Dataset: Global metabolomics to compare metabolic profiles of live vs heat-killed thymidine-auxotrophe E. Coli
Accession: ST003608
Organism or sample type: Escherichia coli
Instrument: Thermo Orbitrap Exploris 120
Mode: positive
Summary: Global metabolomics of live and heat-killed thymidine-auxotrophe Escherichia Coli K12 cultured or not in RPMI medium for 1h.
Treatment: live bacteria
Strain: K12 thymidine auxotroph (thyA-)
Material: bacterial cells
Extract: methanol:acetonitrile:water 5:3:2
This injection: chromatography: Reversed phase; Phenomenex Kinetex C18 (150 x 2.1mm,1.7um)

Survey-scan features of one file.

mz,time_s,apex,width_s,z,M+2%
287.889,225,1.5e7,5,1,13
90.526,225,6.1e6,3,-,-
109.522,225,4.9e6,2,-,-
138.995,225,3.6e6,6,-,-
111.519,225,3.2e6,3,-,-
125.986,225,2.8e6,3,-,-
139.963,225,2.1e6,9,-,-
285.894,225,1.9e6,5,-,-
98.512,226,1.3e8,2,1,5
113.964,226,3.1e7,2,-,-
90.507,226,1.0e7,2,-,-
132.531,226,5.9e6,2,-,-
110.519,226,3.8e6,3,-,-
77.999,226,3.3e6,1,-,-
183.986,226,2.5e6,6,2,-
102.536,226,1.2e6,2,-,-
98.512,226,1.4e8,1,1,5
89.507,226,1.2e8,2,-,-
182.985,226,1.0e8,2,1,-
205.017,226,1.1e7,4,1,-
163.991,226,5.8e6,5,-,-
180.990,226,5.7e6,5,1,16
68.993,226,3.9e6,2,-,-
90.007,226,2.5e6,2,-,-
224.012,226,1.8e6,5,-,-
271.917,226,1.6e6,3,-,-
90.005,226,1.3e6,1,-,-
196.017,226,1.3e6,6,-,-
154.990,226,6.5e7,6,1,4
141.959,226,3.8e7,6,1,-
99.513,226,1.2e7,1,-,-
328.915,226,1.1e7,5,1,-
159.969,226,1.0e7,3,1,-
90.008,226,7.5e6,2,-,-
139.988,226,6.9e6,1,-,-
223.988,226,3.8e6,8,1,-
305.899,226,3.7e6,6,1,-
99.011,226,2.0e6,5,-,-
326.920,226,1.8e6,4,-,-
115.964,226,1.6e6,2,-,-
131.035,226,1.4e6,5,-,-
110.020,227,3.1e8,1,-,-
89.507,227,1.1e8,2,-,-
152.995,227,3.7e6,9,-,-
77.999,227,3.7e6,2,-,-
169.977,227,2.7e6,18,-,-
119.014,227,2.5e6,5,-,-
113.964,227,3.4e7,4,-,-
110.522,227,2.7e7,10,-,-
109.023,227,1.9e7,3,-,-
130.533,227,1.2e7,4,-,-
99.014,227,9.9e6,6,-,-
102.034,227,9.5e6,1,-,-
118.528,227,5.9e6,2,-,-
110.020,227,3.0e8,1,-,-
89.507,227,1.2e8,2,-,-
139.988,227,5.2e6,3,-,-
200.996,227,1.5e6,5,-,-
87.004,227,1.5e6,14,-,-
98.512,227,1.4e8,3,-,-
131.534,227,7.0e6,4,-,-
88.509,227,6.8e6,2,-,-
68.993,227,4.4e6,1,-,-
119.536,227,3.0e6,11,-,-
99.012,227,2.8e6,14,-,-
155.994,227,2.8e6,6,-,-
130.522,227,2.4e6,5,-,-
195.993,227,2.4e6,5,-,-
109.524,227,1.7e6,6,-,-
102.034,228,7.1e6,6,-,-
172.956,228,3.8e6,8,1,31
111.968,228,2.1e6,11,-,-
197.037,228,1.2e6,6,-,-
112.018,228,1.7e7,2,-,-
167.999,228,1.5e6,6,-,-
89.507,228,1.1e8,1,-,-
89.507,228,1.1e8,1,-,-
99.512,228,7.2e6,15,-,-
68.993,228,3.0e6,1,-,-
156.991,228,1.7e6,3,-,-
116.524,228,1.1e6,6,-,-
109.023,229,1.6e7,1,-,-
90.507,229,3.7e6,5,-,-
318.887,229,1.3e6,9,-,-
89.507,229,1.0e8,2,-,-
98.512,229,1.3e8,1,1,-
202.078,229,2.8e6,20,-,-
97.515,230,8.5e6,8,-,-
88.509,230,5.9e6,3,-,-
98.512,230,1.3e8,2,1,-
109.023,230,1.6e7,1,-,-
159.969,230,7.0e6,4,-,-
180.990,230,3.7e6,7,-,-
131.974,230,4.8e6,12,-,-
110.020,231,2.3e8,2,-,-
109.524,231,1.2e6,4,-,-
89.507,231,1.0e8,2,-,-
111.020,231,2.7e7,2,-,-
109.023,231,1.3e7,3,-,-
68.993,231,3.2e6,3,-,-
98.512,231,1.1e8,1,-,-
111.522,232,2.2e6,8,-,-
98.512,232,1.2e8,3,-,-
89.507,232,9.3e7,3,-,-
113.964,232,3.3e7,3,-,-
112.018,232,1.1e7,1,-,-
156.991,232,1.6e6,8,-,-
115.964,232,1.2e6,2,-,-
130.533,232,6.0e6,2,-,-
84.081,232,1.4e6,13,-,-
111.020,233,2.4e7,4,-,-
90.507,233,2.0e6,1,-,-
110.020,233,1.8e8,1,-,-
110.020,234,1.9e8,3,-,-
159.969,234,5.5e6,2,-,-
130.533,234,4.7e6,5,-,-
90.507,234,2.1e6,1,-,-
89.507,234,7.8e7,2,-,-
97.515,234,6.4e6,4,-,-
98.512,234,1.1e8,2,-,-
112.018,234,1.0e7,6,-,-
110.522,234,1.4e7,2,-,-
77.999,235,3.1e6,2,-,-
98.512,235,9.7e7,2,-,-
102.034,235,3.2e6,1,-,-
89.507,236,6.5e7,1,-,-
110.522,236,1.1e7,2,-,-
159.969,236,4.5e6,5,-,-
186.956,237,3.7e6,6,-,-
90.507,237,2.0e6,4,-,-
98.512,237,8.9e7,1,-,-
89.507,237,6.6e7,2,-,-
68.993,237,2.2e6,2,-,-
110.018,237,1.3e6,4,-,-
89.507,237,5.9e7,1,-,-
113.964,237,2.3e7,3,-,-
111.020,237,1.6e7,4,-,-
158.961,237,9.5e6,2,-,-
112.018,237,6.2e6,3,-,-
77.999,238,2.3e6,2,-,-
89.507,238,5.8e7,1,1,-
113.964,238,2.2e7,1,-,-
98.512,238,8.7e7,2,-,-
90.507,238,1.5e6,2,-,-
128.951,238,1.3e6,11,-,-
89.507,239,5.6e7,4,1,-
68.993,239,2.0e6,4,-,-
110.020,239,9.8e7,1,-,-
89.507,239,5.4e7,1,1,-
97.515,239,4.9e6,4,-,-
130.533,239,2.2e6,5,-,-
119.536,239,1.8e6,9,-,-
304.892,239,1.4e6,16,-,-
147.971,239,1.3e6,11,-,-
171.993,239,2.2e6,4,1,-
176.972,239,2.0e6,4,-,-
98.512,240,7.8e7,2,1,-
113.964,240,2.0e7,5,1,-
88.509,240,3.0e6,1,-,-
90.507,240,1.5e6,9,-,-
109.023,240,5.9e6,1,1,2
199.988,240,3.7e6,5,-,-
110.020,240,9.1e7,2,-,-
89.507,240,5.1e7,3,-,-
77.999,240,2.2e6,2,-,-
186.956,241,3.9e6,4,-,-
110.522,241,8.0e6,1,-,-
112.018,241,5.1e6,1,-,-
199.988,241,4.0e6,7,-,-
118.528,241,3.1e6,7,-,-
102.034,241,3.3e6,1,-,-
88.509,241,2.7e6,1,-,-
176.972,241,2.0e6,3,-,-
109.023,242,4.7e6,2,-,-
97.515,242,4.3e6,7,-,-
201.008,242,3.1e6,16,-,-
88.509,242,2.6e6,2,-,-
158.961,242,1.2e7,9,1,1
186.956,242,4.0e6,2,-,-
171.993,242,2.4e6,9,-,-
112.018,242,4.2e6,6,-,-
68.993,242,1.6e6,4,-,-
176.972,243,2.1e6,2,-,-
77.999,243,1.8e6,2,-,-
110.020,243,6.6e7,1,-,-
98.512,243,6.2e7,2,-,-
182.985,243,1.7e7,12,-,-
113.964,244,1.5e7,3,1,-
110.522,244,5.8e6,1,-,-
111.020,244,9.2e6,5,-,-
88.509,244,2.3e6,1,-,-
110.020,245,6.4e7,2,1,-
77.999,245,1.7e6,1,-,-
89.507,245,4.0e7,3,-,-
99.014,245,3.8e6,2,-,-
88.509,245,2.3e6,1,-,-
176.972,245,2.1e6,13,-,-
110.020,245,5.9e7,5,1,-
98.512,245,5.8e7,1,-,-
100.510,245,1.2e6,10,-,-
77.999,246,1.6e6,1,-,-
98.512,246,5.5e7,1,-,-
113.964,246,1.4e7,1,-,-
109.023,246,3.4e6,1,-,-
89.507,247,3.4e7,1,-,-
90.526,247,1.9e6,4,-,-
89.507,247,3.3e7,2,-,-
112.018,247,3.0e6,2,-,-
102.034,247,2.0e6,1,-,-
202.078,247,1.2e6,21,-,-
118.528,248,1.9e6,2,-,-
68.993,248,1.2e6,2,-,-
89.507,248,3.3e7,2,-,-
102.034,248,2.0e6,2,-,-
98.512,249,5.0e7,1,-,-
119.536,249,1.3e6,1,-,-
118.528,249,1.7e6,3,-,-
113.964,249,1.1e7,1,-,-
111.020,250,6.1e6,3,-,-
97.515,250,3.0e6,5,-,-
88.509,250,1.7e6,1,1,-
89.507,250,3.1e7,2,-,-
112.018,250,2.5e6,2,-,-
98.512,250,4.9e7,2,-,-
119.536,251,1.2e6,1,-,-
110.020,251,3.7e7,3,-,-
102.034,251,1.6e6,1,-,-
89.507,251,2.8e7,1,-,-
113.964,251,1.1e7,1,-,-
111.020,251,5.8e6,3,-,-
90.526,251,2.2e6,2,-,-
98.512,251,4.6e7,2,-,-
89.507,252,2.7e7,1,-,-
113.964,252,1.0e7,1,-,-
112.018,252,2.4e6,4,-,-
118.528,252,1.4e6,1,-,-
113.964,253,9.9e6,1,-,-
131.974,253,1.8e6,1,-,-
158.961,253,6.3e6,6,-,-
88.509,253,1.5e6,8,-,-
118.528,253,1.5e6,8,-,-
98.512,253,4.3e7,1,-,-
89.507,253,2.7e7,3,-,-
109.023,253,1.8e6,2,-,-
110.020,254,3.1e7,3,-,-
113.964,254,9.3e6,2,-,-
84.081,254,1.4e6,2,-,-
98.512,254,4.3e7,3,-,-
131.974,254,1.9e6,2,-,-
90.526,255,1.9e6,7,-,-
77.999,255,1.4e6,5,-,-
102.034,255,1.3e6,2,-,-
186.956,255,1.8e6,4,-,-
113.964,255,8.0e6,2,-,-
89.507,256,2.4e7,2,-,-
109.023,256,1.6e6,1,-,-
110.020,256,2.5e7,4,1,7
89.507,256,2.4e7,1,-,-
111.020,256,4.6e6,2,-,-
97.515,256,2.6e6,5,-,-
102.034,256,1.3e6,3,-,-
89.507,257,2.3e7,2,-,-
98.512,258,3.9e7,4,-,-
111.020,258,3.9e6,2,-,-
110.522,258,1.9e6,2,-,-
77.999,258,1.2e6,2,-,-
89.507,258,2.3e7,3,-,-
186.956,258,1.5e6,3,-,-
98.512,258,3.7e7,1,-,-
113.964,259,7.7e6,3,-,-
110.020,259,2.0e7,2,1,8
131.974,259,1.6e6,3,-,-
89.507,260,2.1e7,2,-,-
113.964,260,7.5e6,1,-,-
97.515,260,2.1e6,3,-,-
131.974,260,1.4e6,2,-,-
98.512,261,3.5e7,3,-,-
89.507,261,1.9e7,1,-,-
77.999,261,1.2e6,2,-,-
118.528,261,1.2e6,3,-,-
110.020,261,1.8e7,4,-,-
112.018,261,1.5e6,3,-,-
111.020,261,3.4e6,9,-,-
88.509,262,1.2e6,3,-,-
113.964,262,6.4e6,1,-,-
90.526,262,2.0e6,7,-,-
97.515,263,2.1e6,2,-,-
98.512,264,3.3e7,2,1,-
89.507,264,2.0e7,1,-,-
99.512,264,2.5e6,2,-,-
141.959,264,4.8e6,7,-,-
113.964,264,5.5e6,1,1,-
97.515,265,1.9e6,2,-,-
89.507,265,1.8e7,2,1,-
98.512,266,2.9e7,1,-,-
110.020,266,1.2e7,2,-,-
98.512,266,3.1e7,3,-,-
113.964,267,5.1e6,1,-,-
98.512,267,2.8e7,1,-,-
110.020,267,1.1e7,1,1,-
113.964,267,5.4e6,3,-,-
111.020,268,2.1e6,3,-,-
77.999,268,1.2e6,7,-,-
113.964,268,4.9e6,3,-,-
98.512,269,2.8e7,1,-,-
89.507,269,1.7e7,4,-,-
110.020,269,1.1e7,3,-,-
202.078,270,1.1e6,3,-,-
89.507,270,1.6e7,2,-,-
182.985,270,5.2e6,2,-,-
97.515,270,1.7e6,8,-,-
113.964,271,4.6e6,1,-,-
98.512,271,2.7e7,5,1,-
89.507,271,1.5e7,2,-,-
158.961,271,2.6e6,2,-,-
182.985,272,5.0e6,26,-,-
90.526,272,1.7e6,3,-,-
89.507,272,1.4e7,1,-,-
89.507,273,1.5e7,1,-,-
110.020,273,8.4e6,3,-,-
113.964,273,4.3e6,4,-,-
99.513,273,2.0e6,1,-,-
89.507,274,1.5e7,1,-,-
158.961,274,2.6e6,3,-,-
89.507,275,1.4e7,1,-,-
98.512,276,2.4e7,1,-,-
89.507,276,1.4e7,3,-,-
158.961,276,2.4e6,2,-,-
99.512,277,2.2e6,1,-,-
98.512,277,2.3e7,2,-,-
110.020,277,7.0e6,2,-,-
141.959,277,4.1e6,2,-,-
113.964,277,3.8e6,1,-,-
111.020,277,1.6e6,1,-,-
113.964,277,3.5e6,1,-,-
87.004,277,1.2e6,9,-,-
110.020,278,6.5e6,1,-,-
111.020,278,1.5e6,4,-,-
89.507,279,1.3e7,1,-,-
99.512,279,2.2e6,4,-,-
90.526,279,1.7e6,3,-,-
84.081,279,1.6e6,2,-,-
98.512,279,2.3e7,5,-,-
110.020,280,5.9e6,1,-,-
97.515,280,1.4e6,1,-,-
89.507,280,1.3e7,2,-,-
110.020,280,6.1e6,2,-,-
99.513,280,1.9e6,2,-,-
89.507,282,1.2e7,3,-,-
113.964,282,3.1e6,3,-,-
90.526,282,1.6e6,3,-,-
87.004,282,1.2e6,5,-,-
141.959,283,4.0e6,5,-,-
110.020,284,5.6e6,6,-,-
98.512,284,2.1e7,2,-,-
98.512,286,1.9e7,2,1,-
99.512,286,2.0e6,4,-,-
89.507,287,1.1e7,2,-,-
110.020,287,4.8e6,3,-,-
113.964,287,2.9e6,2,-,-
84.081,287,2.1e6,10,-,-
89.507,288,1.1e7,2,-,-
141.959,288,3.9e6,2,-,-
113.964,288,2.8e6,2,-,-
98.512,289,1.9e7,2,-,-
113.964,289,2.7e6,1,-,-
89.507,289,1.1e7,4,-,-
99.512,291,1.9e6,3,-,-
110.020,291,4.6e6,2,-,-
113.964,291,2.6e6,2,-,-
99.512,292,1.8e6,1,-,-
89.507,292,1.0e7,1,-,-
110.020,292,3.9e6,2,-,-
89.507,293,1.1e7,2,-,-
141.959,293,3.7e6,2,-,-
89.507,294,1.0e7,1,-,-
90.526,294,1.5e6,2,-,-
98.512,294,1.7e7,2,-,-
89.507,294,1.0e7,1,-,-
110.020,295,4.0e6,3,-,-
97.515,295,1.1e6,4,-,-
98.512,296,1.8e7,2,1,-
87.004,296,1.2e6,7,-,-
98.512,297,1.7e7,1,-,-
84.081,297,2.0e6,4,-,-
99.512,297,2.0e6,5,-,-
90.526,298,1.7e6,5,-,-
110.020,299,3.6e6,1,-,-
99.513,299,1.7e6,1,-,-
